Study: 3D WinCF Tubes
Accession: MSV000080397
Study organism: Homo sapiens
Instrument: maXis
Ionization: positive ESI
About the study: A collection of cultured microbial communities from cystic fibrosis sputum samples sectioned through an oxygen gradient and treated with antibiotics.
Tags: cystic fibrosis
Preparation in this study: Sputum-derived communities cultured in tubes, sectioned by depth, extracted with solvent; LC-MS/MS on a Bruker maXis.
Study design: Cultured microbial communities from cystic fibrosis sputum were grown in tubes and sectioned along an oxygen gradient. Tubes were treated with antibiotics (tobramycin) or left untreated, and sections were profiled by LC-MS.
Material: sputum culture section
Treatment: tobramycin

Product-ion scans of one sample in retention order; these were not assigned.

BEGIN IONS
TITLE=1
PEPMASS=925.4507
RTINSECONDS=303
90.9744 12
170.0393 7
175.0370 13
237.0451 9
281.2095 8
406.9597 8
457.1587 8
481.2702 6
489.1036 8
501.1613 6
534.0867 8
546.2372 8
602.8697 8
641.9949 7
657.9791 6
693.9264 10
696.0750 6
714.6425 8
729.8841 6
736.2512 6
757.0054 7
765.9412 7
771.0717 7
777.3661 7
778.2033 12
796.9193 6
796.9754 6
819.3818 7
867.0923 11
880.4602 6
893.3480 8
922.0049 100
922.2095 8
923.0059 47
923.0980 19
923.1424 6
END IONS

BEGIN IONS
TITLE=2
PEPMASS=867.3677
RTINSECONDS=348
147.9104 7
157.1705 10
158.0215 6
167.0763 8
174.0363 8
175.0316 15
187.1047 9
233.0252 6
233.9517 6
254.2215 7
329.2522 8
381.0080 8
381.4039 7
420.7042 7
435.8799 8
437.1874 8
450.9107 7
453.1668 100
454.1735 16
454.2148 7
454.7899 6
454.9382 8
455.1717 7
522.9813 6
535.0102 6
560.8616 6
569.3818 6
591.5317 7
604.5301 6
606.6042 9
665.3830 7
700.9186 8
713.0701 6
717.7756 8
735.4366 9
822.6566 6
END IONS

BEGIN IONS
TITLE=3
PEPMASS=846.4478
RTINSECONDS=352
107.0802 15
119.0845 11
120.0846 12
135.0782 17
136.0669 17
136.0855 12
171.1508 18
184.0706 14
220.0659 11
227.0560 13
281.1415 11
295.1138 13
295.9593 11
385.8080 13
403.1714 14
405.1856 11
415.2137 41
416.2129 19
417.2192 12
432.2390 11
436.7776 12
437.1959 100
438.1999 13
448.7866 11
453.1665 11
471.0642 13
504.0097 12
547.0374 12
595.9062 11
662.6233 14
693.3253 14
695.8190 11
734.9637 13
735.9556 12
765.4362 11
808.0172 13
END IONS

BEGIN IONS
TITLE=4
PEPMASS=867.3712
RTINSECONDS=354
115.8643 2
140.0632 2
158.0165 2
219.1400 3
242.8432 2
276.0397 2
320.7234 2
323.7566 2
335.3109 2
344.8899 2
374.8712 2
386.7294 2
391.4819 2
437.1940 3
438.1895 5
439.2332 2
452.2964 3
453.1675 100
453.2757 2
453.7110 2
454.1716 34
454.8535 2
455.1675 13
456.1704 3
457.1819 2
457.2137 3
537.1274 2
546.8412 2
581.9349 2
610.3898 2
626.5651 2
654.0635 2
690.8452 2
710.9644 2
723.7797 2
809.5048 3
END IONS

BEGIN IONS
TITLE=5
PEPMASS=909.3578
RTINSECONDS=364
119.0855 5
311.8257 6
347.1903 4
404.0538 5
409.6713 4
415.2061 5
415.2507 4
437.1942 100
438.2019 22
438.2576 5
439.1953 9
442.7928 4
453.1682 4
453.6635 4
455.2144 4
471.1745 4
490.1425 4
491.1304 12
492.1391 4
492.2523 4
493.1277 6
493.3070 5
495.1551 20
496.1177 5
496.1527 8
497.1563 12
497.2434 4
498.1357 5
499.1621 18
499.2136 6
499.3432 5
499.4454 4
500.1680 5
713.1453 4
851.6620 5
869.3655 4
END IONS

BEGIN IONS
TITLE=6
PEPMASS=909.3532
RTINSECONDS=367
84.0447 4
94.9767 3
119.0864 3
171.8615 4
272.0812 4
279.1335 3
308.1125 4
379.0090 4
395.2950 4
416.0249 4
417.2178 4
434.6944 4
437.1950 100
437.2537 7
437.2928 4
437.3385 3
438.1989 25
438.2660 6
438.6865 4
439.2091 3
451.1478 4
471.1786 8
472.1511 3
479.2581 4
491.1352 13
492.1435 4
492.2481 4
493.1468 3
493.3204 4
494.1154 4
495.1510 18
496.1576 5
497.1510 11
499.1641 42
500.1727 6
700.1042 3
END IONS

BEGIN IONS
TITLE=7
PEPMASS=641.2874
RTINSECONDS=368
119.0801 22
122.0145 11
125.0948 11
138.0239 10
161.0980 9
166.0322 8
175.7820 8
220.0621 10
224.1296 10
230.2600 9
233.0781 34
235.0690 12
254.0917 10
284.3383 13
300.1098 100
300.7021 9
303.1183 12
308.9047 10
345.1410 10
355.1132 10
367.1494 53
367.6510 47
368.1618 9
387.1087 9
389.1609 11
434.1842 53
434.2836 10
434.6845 37
435.1824 19
435.6850 13
436.1729 11
436.6761 9
437.1953 34
453.1847 9
525.1813 9
560.0240 11
END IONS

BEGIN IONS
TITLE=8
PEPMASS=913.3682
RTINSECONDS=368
119.0811 6
155.9617 5
185.0115 7
292.2599 6
334.2561 5
365.0867 5
376.0533 5
396.1171 5
424.9923 5
436.8766 5
437.1052 5
437.1927 89
438.0367 5
438.2001 38
439.1967 15
441.2085 5
453.1635 6
453.6588 13
466.3412 7
471.1751 7
471.2188 5
489.1738 9
495.1508 12
495.2491 6
496.1624 8
497.1502 10
498.1624 5
499.1109 5
499.1634 100
499.2486 9
499.3872 5
500.1666 38
501.1720 14
501.2976 5
673.6953 5
868.3687 5
END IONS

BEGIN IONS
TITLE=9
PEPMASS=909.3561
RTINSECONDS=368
139.0558 4
351.3062 4
353.0259 4
416.2150 5
434.1967 5
435.2079 4
436.3616 4
437.0969 5
437.1921 100
437.3005 6
438.2002 21
439.1958 8
453.1588 4
455.1588 5
459.2564 4
470.1406 4
471.1753 4
472.1712 4
489.1347 4
489.1826 4
490.1385 12
490.1768 5
491.1284 17
491.1789 4
495.1535 15
496.1532 8
497.1563 7
497.2084 4
497.3059 4
498.1454 4
499.1631 44
500.1668 8
551.1170 4
621.1334 6
628.5422 5
758.4553 4
END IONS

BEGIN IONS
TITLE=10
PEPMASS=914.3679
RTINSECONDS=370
286.2154 13
286.9861 12
313.2736 12
328.2866 12
383.0949 9
408.7183 14
413.1550 8
416.2072 9
437.1937 49
438.1959 41
439.2020 10
451.1307 12
453.1639 9
466.1968 11
469.0468 8
484.9232 13
495.1535 17
496.2563 7
497.1532 7
497.2664 7
497.4127 9
499.1620 100
500.1692 49
501.1597 9
541.1713 13
661.0885 8
686.1723 7
747.0626 10
773.0827 15
789.1498 9
790.1329 9
792.2185 8
826.1220 8
830.3612 15
867.4265 9
911.5501 9
END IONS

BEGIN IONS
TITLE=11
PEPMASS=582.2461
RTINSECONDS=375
118.9662 8
148.0823 9
150.1335 8
166.0861 11
167.0945 9
175.0634 10
191.0740 14
251.1251 7
262.9193 9
281.1330 8
303.1219 9
312.9464 6
316.0487 8
334.1219 7
336.7870 9
339.2796 9
348.9036 8
353.2167 11
369.8426 11
370.1714 8
379.8955 9
382.9353 9
427.9606 12
433.2613 7
437.1938 100
438.1937 31
439.1943 18
448.8915 9
463.1201 8
481.0262 9
482.2172 6
491.2339 8
513.0554 7
551.1127 10
563.3128 8
579.4636 11
END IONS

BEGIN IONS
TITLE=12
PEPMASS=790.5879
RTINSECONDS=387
78.9978 12
95.0825 15
117.0839 11
125.0103 13
158.1865 12
164.0250 10
175.1296 24
184.0043 11
184.0713 100
185.0774 13
186.1272 9
233.1780 21
253.0028 15
265.2774 9
291.2142 10
309.2262 12
311.0992 11
340.8924 11
353.2837 13
394.3269 9
449.2114 10
454.2179 10
519.1335 10
540.1587 10
543.3327 11
582.8705 14
605.5478 19
606.5399 20
607.5519 18
667.4667 9
671.6794 12
676.1691 11
693.0311 10
769.9625 10
787.6700 9
788.4960 11
END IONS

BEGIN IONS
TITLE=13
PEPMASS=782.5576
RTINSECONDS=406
106.9651 9
111.1125 10
140.0635 11
146.9779 8
165.9890 8
177.0154 9
184.0714 100
308.7726 6
331.1928 9
334.9150 10
356.9255 10
368.0180 7
377.9342 8
406.2670 6
478.3276 6
479.2019 6
505.8950 7
519.3223 7
566.1480 6
572.2660 10
577.5234 11
593.1002 7
598.4958 7
599.5098 7
600.4991 8
616.9307 6
630.2441 9
636.1366 6
639.5606 9
666.9905 7
667.1907 8
706.0768 13
723.5054 10
723.5567 7
739.0223 7
782.5661 14
END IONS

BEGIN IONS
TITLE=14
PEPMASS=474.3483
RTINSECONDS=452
93.0702 73
102.0914 73
109.0973 55
121.1028 74
125.0593 86
135.0022 67
137.0495 83
137.0844 39
140.0680 54
147.0536 56
162.0453 81
185.0765 65
210.0549 57
221.9003 36
227.1277 57
246.1039 30
248.2071 57
251.0432 67
252.1373 52
298.1861 40
301.2111 50
320.2183 65
327.7897 67
339.1844 56
373.1069 42
419.1770 73
419.3290 64
449.2243 43
471.2666 39
474.3452 100
END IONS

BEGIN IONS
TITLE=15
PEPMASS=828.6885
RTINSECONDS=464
85.0959 7
104.1038 8
109.0993 8
122.9694 7
128.1145 7
132.8443 6
161.9137 7
164.9506 9
184.0715 100
185.0752 15
233.1802 7
264.2714 12
265.2599 12
265.3099 6
266.3113 6
282.2728 8
366.3719 7
375.2294 6
441.8812 7
510.3887 6
551.5046 6
553.4998 6
565.5466 6
620.6285 6
630.6100 15
632.6233 9
645.5458 7
648.6221 15
649.6348 7
689.6439 8
690.6483 6
702.6675 6
810.6669 6
811.6730 6
824.5798 6
826.6389 6
END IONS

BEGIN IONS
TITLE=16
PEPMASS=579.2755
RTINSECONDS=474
93.0663 13
120.0854 13
135.1169 13
152.0001 11
166.1680 14
173.0909 11
216.0961 9
225.1455 10
244.9107 10
252.9838 6
255.9933 14
264.1066 10
264.2746 9
297.1295 13
310.0657 7
310.0937 8
353.1753 9
354.0313 7
360.8488 8
365.1892 6
369.1698 11
370.0450 11
397.0671 12
437.1988 10
445.2134 9
475.1711 9
505.4200 10
558.5244 11
561.2654 15
562.2560 6
576.4428 8
576.5574 8
577.2115 8
577.4143 8
577.5118 7
579.2709 100
END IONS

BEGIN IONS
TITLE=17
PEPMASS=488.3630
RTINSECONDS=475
97.0236 19
111.0367 12
138.1289 16
162.0526 17
176.0640 13
184.0796 15
192.1631 15
198.8620 12
226.0740 13
226.1189 16
251.0838 13
259.1100 20
277.1570 12
280.0271 16
281.1659 9
292.2937 17
293.1712 9
305.1947 9
306.1470 7
317.1447 8
321.1969 12
341.2336 14
345.2183 10
391.3440 11
401.2609 12
405.1767 12
414.9786 9
473.5040 13
485.3165 12
486.8109 10
488.3636 100
END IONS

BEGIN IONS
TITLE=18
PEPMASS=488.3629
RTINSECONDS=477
134.0176 21
140.0608 22
151.0066 24
218.0260 14
232.0885 11
303.9702 12
306.0358 12
306.1576 21
320.1860 15
321.1898 24
345.0154 14
351.7906 16
371.1393 12
371.1661 12
374.4440 9
374.6781 8
376.1808 8
421.1895 17
426.2594 20
429.1248 12
432.2518 15
452.3428 13
485.8248 12
488.3651 100
END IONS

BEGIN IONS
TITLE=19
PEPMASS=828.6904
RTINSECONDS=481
81.0646 6
87.0956 5
110.8905 7
124.9973 6
126.0508 6
164.0076 5
184.0716 100
184.1027 7
185.0774 13
237.0916 5
243.0236 6
247.2410 5
264.2659 11
282.2772 6
312.9083 7
320.2616 5
327.2722 6
366.1368 6
426.3838 5
512.2057 5
551.5059 6
552.5125 9
625.3285 6
627.5475 5
630.6166 5
631.6221 13
632.6360 8
648.6214 5
649.5195 8
649.6328 7
689.6474 9
712.6476 5
725.5690 8
769.4933 6
774.6436 6
784.5509 5
END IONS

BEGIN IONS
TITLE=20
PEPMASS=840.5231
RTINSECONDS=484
98.9800 11
111.1187 17
125.0038 13
146.9800 13
170.0161 13
184.0725 100
186.0795 22
194.0312 17
205.0946 17
207.9944 12
221.2228 12
247.2436 14
256.8244 12
267.2662 16
283.0161 14
297.1162 14
338.2827 13
339.2956 15
364.2976 13
420.2483 12
422.7664 12
461.2315 15
577.5186 19
578.5162 12
599.4954 11
652.5910 11
653.5472 12
654.6086 12
656.5991 23
715.4885 12
723.4963 19
756.5710 14
778.5591 14
782.5715 41
784.5666 19
840.5325 13
END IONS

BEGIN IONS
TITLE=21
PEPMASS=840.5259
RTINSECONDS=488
95.0911 16
99.0790 15
184.0710 100
185.0713 26
207.9945 14
235.9999 17
240.2423 16
248.2419 15
262.0500 15
262.1047 20
333.9806 15
357.8876 17
415.8509 21
422.2927 15
458.7377 20
467.8040 17
476.1736 16
478.3406 15
532.1553 15
577.5175 35
578.5185 51
579.5338 49
599.4930 15
653.0637 14
661.6158 15
697.2935 15
723.4931 22
779.6027 15
782.5621 35
782.6195 31
783.5716 45
784.5323 16
784.5800 20
812.5919 16
837.6865 17
840.5263 18
END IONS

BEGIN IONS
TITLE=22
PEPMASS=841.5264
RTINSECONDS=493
86.0945 12
95.0861 20
104.1017 11
123.1127 12
130.0613 15
146.9839 14
155.0122 12
184.0703 100
185.0739 22
186.0776 11
199.9175 12
200.7673 11
204.0848 17
220.1210 11
235.9933 11
367.3196 12
512.1997 11
550.6409 12
577.5194 17
578.5163 18
579.5356 23
579.5774 16
580.5398 17
655.5594 12
659.6931 11
723.4871 16
724.5071 12
725.5509 24
779.6253 11
780.5909 12
782.5648 19
783.5689 13
784.5181 13
787.5860 16
837.6779 11
839.6313 12
END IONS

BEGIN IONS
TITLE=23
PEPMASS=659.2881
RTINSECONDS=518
148.1114 6
151.1119 6
188.0661 7
204.0852 5
264.2681 5
267.1235 10
268.1216 6
296.1165 6
299.2548 6
306.1824 6
323.1865 5
324.1882 8
337.0280 7
338.0214 5
386.2258 7
394.0905 7
397.1984 6
415.1658 6
425.1404 6
471.2582 6
479.4974 6
505.0990 6
525.1785 10
526.1741 9
527.1910 10
527.2321 6
554.3237 6
582.2545 11
583.2430 12
604.5994 6
638.3217 10
639.3068 18
639.3539 8
640.3019 7
657.4394 6
659.2861 100
END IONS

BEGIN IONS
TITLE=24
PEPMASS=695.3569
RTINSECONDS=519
94.0662 9
102.0892 12
121.0742 11
164.1572 10
175.0709 14
184.0688 8
247.0117 13
260.9980 10
261.0366 9
264.0676 10
269.2614 11
303.1664 9
309.2888 10
311.2997 12
337.0123 9
393.0919 10
397.3203 12
455.2856 10
461.4567 9
540.5508 10
551.5125 11
555.2495 10
578.6972 10
581.0811 10
581.2441 57
582.2424 18
582.3228 9
637.3013 77
637.4000 9
638.3026 26
638.3878 12
638.4279 12
639.3173 12
659.2878 100
660.2939 12
692.4862 9
END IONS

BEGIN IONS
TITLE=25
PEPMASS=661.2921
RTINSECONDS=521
144.0651 4
184.0676 3
221.1604 2
277.2399 2
281.2627 4
282.2779 2
319.0417 3
339.0267 3
363.2544 2
391.1635 4
426.7603 2
450.4677 3
452.0512 3
483.1776 2
520.5021 2
523.5588 3
547.5759 3
579.5492 2
582.0692 2
584.2562 2
585.2676 3
586.2491 3
597.4299 2
608.8634 2
614.0985 2
615.6907 2
621.2572 3
643.6578 2
645.2424 2
650.4133 2
658.6661 2
658.8000 2
659.2866 100
659.5759 3
659.6584 3
661.2920 14
END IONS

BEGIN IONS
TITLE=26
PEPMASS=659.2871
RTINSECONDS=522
123.1129 6
129.0523 8
177.1052 8
190.0642 6
216.1343 6
239.0512 6
260.9312 8
264.2700 7
297.1128 6
299.2651 8
301.1250 6
308.1857 7
314.0905 6
351.2992 8
393.0769 11
394.0826 10
409.8082 6
416.1546 7
431.3809 6
455.7321 7
519.1703 8
520.2716 7
526.1754 9
526.2740 6
527.2001 9
528.2367 6
581.2350 8
582.2487 9
583.2451 21
637.2835 7
639.3094 20
639.3589 6
640.3124 7
657.3448 8
657.6483 7
659.2855 100
END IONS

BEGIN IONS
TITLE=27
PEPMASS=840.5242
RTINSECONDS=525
87.0398 10
101.0996 9
124.9949 9
133.0805 10
146.9797 20
148.9861 11
177.1237 11
184.0704 100
199.1176 9
204.0763 10
205.1003 10
206.0979 9
244.0253 11
271.1573 10
281.9971 10
283.0563 12
292.2977 10
297.0957 9
577.5181 23
577.6279 10
578.5294 15
579.5286 18
604.5995 10
655.5631 12
660.5933 11
701.6192 9
727.5668 10
756.5469 13
780.6961 9
781.6351 10
782.5687 15
783.5742 25
784.5886 14
803.4150 9
838.6744 17
840.5365 22
END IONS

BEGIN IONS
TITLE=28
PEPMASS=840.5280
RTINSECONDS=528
86.0891 6
98.9859 7
104.1079 7
148.8841 7
184.0712 100
185.0765 12
204.0816 5
216.7543 8
241.0994 7
243.1068 5
262.0530 7
264.0196 6
277.9655 6
283.9565 7
288.9460 7
293.9721 5
322.0387 5
337.2578 5
517.2606 5
555.2037 5
577.5190 29
577.9573 5
578.5247 9
579.5349 8
580.5600 5
655.5602 10
663.6415 5
723.4841 9
779.7217 6
782.5704 16
787.6074 6
837.6058 6
837.6600 6
837.6899 8
838.4634 8
838.7132 6
END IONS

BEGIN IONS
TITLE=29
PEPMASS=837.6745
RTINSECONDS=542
86.0901 9
120.9650 9
121.0984 10
146.9813 15
184.0724 100
184.1204 10
185.0760 13
279.1002 8
318.0734 9
339.2794 10
340.3057 8
341.2976 9
357.9398 9
454.2182 8
570.5214 8
574.3786 8
575.5014 16
577.5203 25
579.5421 10
610.4837 8
654.5167 9
654.5777 8
655.5579 21
690.9504 8
723.4972 10
776.5862 9
777.5051 11
781.5709 8
781.6143 14
782.5665 29
784.5831 12
811.5883 8
834.5092 9
834.5799 9
834.6605 12
835.6143 10
END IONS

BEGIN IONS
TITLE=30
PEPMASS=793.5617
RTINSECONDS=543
88.0368 3
109.0999 4
124.9971 7
125.0171 4
127.1377 4
133.1012 4
137.1400 3
138.0521 3
146.9799 9
175.1424 3
184.0730 100
185.0738 16
186.0746 7
195.0025 4
267.2660 4
341.3004 4
407.2770 3
510.3756 4
513.1503 4
573.4836 4
603.5371 4
604.5479 4
605.5501 16
606.5502 11
607.5624 6
651.5392 8
652.5426 7
653.5432 4
655.5723 4
723.4752 5
735.5380 4
749.5115 4
782.5710 5
789.6235 5
790.6188 4
791.4974 4
END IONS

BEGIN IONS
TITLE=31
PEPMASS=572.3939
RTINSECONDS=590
48.0281 9
70.9751 8
107.0822 10
117.0508 9
121.0657 11
130.0729 10
170.8492 8
174.0864 8
174.1231 10
175.1108 10
193.1185 11
202.1207 8
203.1264 18
205.0576 9
213.1172 8
221.1161 9
230.1174 10
231.0936 11
232.1222 8
248.1265 37
249.1315 13
265.9970 9
266.1375 49
317.1703 17
329.3574 8
348.1376 11
400.2417 34
401.2500 13
460.2676 19
461.2674 14
464.3661 8
512.3655 33
513.3798 14
570.3181 8
570.6009 13
572.3922 100
END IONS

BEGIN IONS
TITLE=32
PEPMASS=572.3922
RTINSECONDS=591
60.0228 9
97.0531 7
99.1125 6
121.0616 7
131.0790 9
148.1234 10
174.0888 9
200.7984 7
202.1203 33
204.1418 11
215.1253 7
230.1108 12
248.1254 35
249.1279 18
250.1323 7
266.1379 16
267.1432 6
288.1187 11
311.3006 8
317.1706 7
326.7323 6
348.1446 12
349.1894 6
391.2815 7
400.2433 20
401.2488 9
404.1734 7
460.2678 21
461.2698 19
512.1820 7
512.3669 38
513.3708 8
541.0138 8
569.5930 8
570.5929 8
572.3918 100
END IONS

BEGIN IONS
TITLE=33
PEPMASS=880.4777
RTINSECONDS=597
105.1126 13
176.8993 10
184.0737 21
207.9936 16
241.1278 12
241.8229 10
283.0286 10
285.0000 18
291.0286 11
305.9827 100
306.9811 17
309.2133 9
459.2443 10
471.2377 9
478.3419 10
557.2868 9
575.5957 10
577.3282 13
577.5002 10
591.5383 9
603.5276 26
604.5226 15
605.5484 13
606.5469 10
625.5279 13
675.3446 14
677.5523 11
715.3253 11
721.4720 9
723.4883 10
750.4970 13
759.6574 10
802.3408 9
823.5723 10
853.5681 10
880.4733 36
END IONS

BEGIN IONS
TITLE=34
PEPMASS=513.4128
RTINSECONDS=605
195.1209 7
201.0014 5
209.1140 4
219.1727 5
221.2287 5
222.1433 3
251.2072 6
260.8285 4
283.2570 5
325.2395 6
336.8018 3
368.1627 6
369.3499 4
373.0112 3
373.8986 4
378.2972 7
397.8048 3
398.7926 5
401.4887 3
402.3375 4
411.7865 5
466.4160 3
471.3575 4
510.3352 6
511.3641 4
511.8812 5
513.4112 100
END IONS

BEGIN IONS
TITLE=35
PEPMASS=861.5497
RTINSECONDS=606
184.0734 29
219.1725 9
268.0010 16
284.9958 10
415.1753 77
416.1814 30
417.1698 11
421.2552 9
470.4858 9
471.2393 75
472.2457 22
527.2973 100
528.3035 33
529.3076 11
563.2295 21
564.2322 15
577.5126 11
581.2382 31
582.2474 16
583.3561 11
585.3677 9
603.5386 16
604.5237 9
619.2909 14
620.2997 17
637.2979 27
638.3056 9
675.3502 16
677.4106 10
693.3689 12
731.4088 23
732.4073 9
780.5547 13
796.5100 12
859.5834 9
861.5537 10
END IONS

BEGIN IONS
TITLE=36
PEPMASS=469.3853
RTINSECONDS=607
102.0954 6
133.0850 7
185.0900 4
188.1014 4
254.2440 4
268.3102 6
326.3085 4
399.2252 6
422.1859 6
425.2303 4
427.2700 4
442.2574 5
454.3495 4
462.0000 3
462.4059 6
467.1243 3
467.2231 5
469.3857 100
END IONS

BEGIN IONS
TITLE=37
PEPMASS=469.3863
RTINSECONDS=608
95.0813 8
109.0993 10
135.1154 4
159.1005 7
213.1083 7
245.9110 4
288.8681 4
299.1239 3
315.3810 4
349.6614 8
374.4096 4
382.0993 5
384.8047 3
409.2085 7
409.2608 5
422.2920 8
424.4025 4
426.1940 6
429.3022 4
438.7152 3
446.1285 7
453.3415 6
464.8585 3
467.3777 4
469.3861 100
END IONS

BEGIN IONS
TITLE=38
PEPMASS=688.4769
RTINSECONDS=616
77.8763 13
79.0474 13
159.0864 13
161.1002 16
164.0710 13
169.0583 16
177.0522 14
202.1246 14
221.1429 13
223.0922 23
227.1906 13
233.0820 30
251.0527 16
251.0912 69
252.0946 19
269.1005 88
270.1047 35
284.8751 13
289.1690 13
307.1448 13
308.1537 16
325.1616 40
326.1685 23
397.2220 13
489.4029 14
527.5651 13
529.5394 20
549.4839 15
559.4037 14
571.3774 18
572.3889 13
628.4659 22
631.4193 25
655.6258 14
686.4587 17
688.4756 100
END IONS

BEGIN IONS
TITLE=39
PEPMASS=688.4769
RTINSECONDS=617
117.0893 12
153.0508 11
159.0853 14
177.1126 10
184.0692 10
205.0800 9
215.0744 11
233.0282 9
234.0854 12
234.8372 9
251.0910 100
251.1311 15
252.0904 17
253.0975 10
269.0998 21
280.1602 10
290.1366 23
307.1551 12
313.2696 9
325.1711 16
333.1883 11
335.2124 11
357.1387 9
383.6782 11
460.4625 11
501.7708 9
511.3856 11
519.2947 10
549.4968 20
628.4500 19
629.5340 11
631.4183 21
632.4401 12
661.3227 12
686.4689 13
688.4800 79
END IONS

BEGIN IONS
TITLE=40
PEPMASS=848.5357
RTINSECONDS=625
146.9753 20
157.1156 15
168.0078 14
184.0686 31
204.1302 18
239.1460 15
258.1477 12
274.0779 14
279.0917 13
284.9854 11
313.2802 14
330.1255 14
330.2086 15
339.3048 18
354.2406 11
432.2641 15
503.2234 12
524.3184 11
597.4939 18
599.5158 16
656.8979 15
662.6155 16
693.5331 14
721.4734 23
723.4777 17
723.5139 14
743.4039 14
780.5510 100
781.5526 40
782.5630 39
783.5645 39
787.6096 13
788.6405 14
792.5880 12
845.6039 23
846.6293 17
END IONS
